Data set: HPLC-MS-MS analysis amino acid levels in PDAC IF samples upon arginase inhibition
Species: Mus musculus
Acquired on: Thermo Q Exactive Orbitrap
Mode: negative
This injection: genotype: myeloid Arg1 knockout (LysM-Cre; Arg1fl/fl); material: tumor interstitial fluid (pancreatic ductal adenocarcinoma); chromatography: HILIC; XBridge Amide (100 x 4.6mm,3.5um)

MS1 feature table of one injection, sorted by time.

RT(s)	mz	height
220	189.9858	8.6e4
220	298.0469	6.6e4
220	249.1127	4.8e4
220	299.0441	3.6e4
221	361.2599	4.8e5
221	109.0294	3.5e5
221	413.1975	2.8e5
221	297.0475	2.4e5
221	79.9571	1.5e5
221	333.2798	1.2e5
221	223.1340	1.0e5
221	191.1078	8.9e4
221	129.0387	8.9e4
221	363.2307	4.5e4
223	403.2708	2.5e5
223	248.9735	2.0e5
223	251.1292	2.0e5
223	295.2650	1.7e5
223	425.2103	1.5e5
223	303.3735	1.3e5
223	423.2214	8.1e4
223	176.9864	7.8e4
223	337.2151	6.4e4
223	107.0500	6.1e4
224	69.8098	3.2e5
224	341.2693	2.8e5
224	230.9970	2.5e5
224	172.9836	2.4e5
224	456.2031	2.3e5
224	467.3150	1.5e5
224	405.2416	1.3e5
224	245.0128	1.2e5
224	365.2269	1.1e5
224	223.0823	8.4e4
224	216.0561	8.1e4
224	172.9296	8.0e4
224	373.0454	8.0e4
224	371.2804	7.0e4
224	125.9003	6.4e4
225	399.2210	5.0e5
225	377.2365	3.1e5
225	75.8101	2.6e5
225	173.9909	2.3e5
225	93.0341	2.3e5
225	377.1657	2.2e5
225	491.3593	1.9e5
225	70.3138	1.5e5
225	209.0818	1.5e5
225	322.2396	1.5e5
225	489.2126	1.4e5
225	293.0163	1.2e5
225	149.0608	1.1e5
225	449.3491	1.0e5
225	417.2682	9.5e4
225	136.8632	9.3e4
225	439.2836	9.3e4
225	324.2544	9.2e4
225	341.2259	8.8e4
225	303.7878	8.8e4
225	72.7171	8.8e4
225	429.2862	7.3e4
225	70.0609	7.2e4
225	105.9201	7.2e4
225	291.2318	7.1e4
225	277.0073	7.0e4
225	325.2178	6.4e4
225	76.0609	6.2e4
227	353.2098	5.2e5
227	217.0525	4.8e5
227	363.2518	4.2e5
227	315.2538	3.9e5
227	149.9946	3.7e5
227	269.2483	3.6e5
227	337.2366	3.3e5
227	317.2252	2.8e5
227	441.2676	2.1e5
227	395.2450	1.5e5
227	361.0019	1.4e5
227	381.2415	1.3e5
227	353.1655	1.2e5
227	349.2059	1.1e5
227	313.2175	1.1e5
227	448.1743	1.1e5
227	337.1923	1.1e5
227	465.1687	1.0e5
227	423.2527	1.0e5
227	405.2859	8.7e4
227	463.3280	8.5e4
227	116.0255	7.7e4
227	325.2392	7.5e4
227	192.0668	5.9e4
227	428.1854	5.9e4
227	112.9225	5.4e4
228	69.0095	4.6e5
228	351.2208	2.2e5
228	193.0870	1.8e5
228	375.1945	1.8e5
228	239.1291	1.7e5
228	171.1027	1.3e5
228	303.0872	1.2e5
228	79.9565	1.2e5
228	63.8097	1.1e5
228	431.2207	1.1e5
228	278.7407	8.5e4
228	135.0089	8.0e4
228	122.0248	7.3e4
228	66.7086	5.0e4
228	187.0977	4.7e4
230	299.2018	4.3e5
230	275.2015	3.3e5
230	144.0453	3.2e5
230	173.0039	2.2e5
230	313.2387	1.5e5
230	313.1926	1.2e5
230	279.2851	1.1e5
230	385.0458	1.1e5
230	255.2508	1.1e5
230	265.2166	1.0e5
230	286.2022	6.6e4
230	447.2971	5.1e4
231	351.1949	3.0e5
231	165.0194	2.7e5
231	383.2365	2.3e5
231	335.2208	1.8e5
231	355.3213	1.5e5
231	236.0961	1.2e5
231	459.1667	9.2e4
231	60.0198	8.8e4
231	121.9997	7.9e4
231	354.2133	7.7e4
231	63.3058	6.3e4
231	373.2060	6.0e4
231	102.0560	5.4e4
231	280.1689	4.2e4
232	345.2437	4.0e5
232	239.2015	2.0e5
232	267.1142	1.2e5
232	381.2220	1.1e5
232	444.1619	5.3e4
232	260.0238	5.0e4
232	120.0167	4.0e4
234	271.2278	5.5e5
234	379.2057	2.8e5
234	323.2591	2.5e5
234	247.1701	1.7e5
234	241.0390	1.5e5
234	299.0259	1.3e5
234	202.0180	1.1e5
234	357.2200	9.5e4
234	237.1859	9.2e4
234	325.2743	9.1e4
234	269.9606	8.1e4
234	294.0045	7.8e4
234	247.0286	7.5e4
234	323.1634	7.0e4
234	461.1820	6.1e4
234	309.2040	6.0e4
234	141.0110	5.3e4
234	226.9963	4.2e4
235	321.2438	5.3e5
235	135.8948	4.3e5
235	138.0197	2.0e5
235	197.8080	2.0e5
235	213.1861	1.5e5
235	195.8110	1.4e5
235	137.8919	1.3e5
235	285.9352	1.1e5
235	309.9791	1.0e5
235	153.8687	1.0e5
235	199.8052	8.8e4
235	407.0076	8.1e4
235	136.0404	7.9e4
235	344.1541	7.7e4
237	132.9003	1.8e5
237	417.2049	7.7e4
238	431.0515	7.8e4
238	190.8839	7.0e4
238	150.0019	5.7e4
238	194.9606	5.1e4
238	305.1740	3.9e4
240	188.0024	5.5e5
240	151.0401	3.1e5
240	317.2128	1.4e5
240	219.1059	1.3e5
240	192.8835	7.5e4
240	430.0139	6.8e4
240	213.9640	6.5e4
240	333.2207	5.9e4
240	99.0450	4.9e4
240	174.0562	4.8e4
240	307.2280	4.4e4
240	329.1885	4.0e4
240	449.3644	3.3e4
240	445.3327	3.2e4
240	295.2454	2.9e4
241	265.0749	5.2e5
241	400.0031	5.0e5
241	221.1548	3.8e5
241	405.2288	3.4e5
241	305.1607	3.2e5
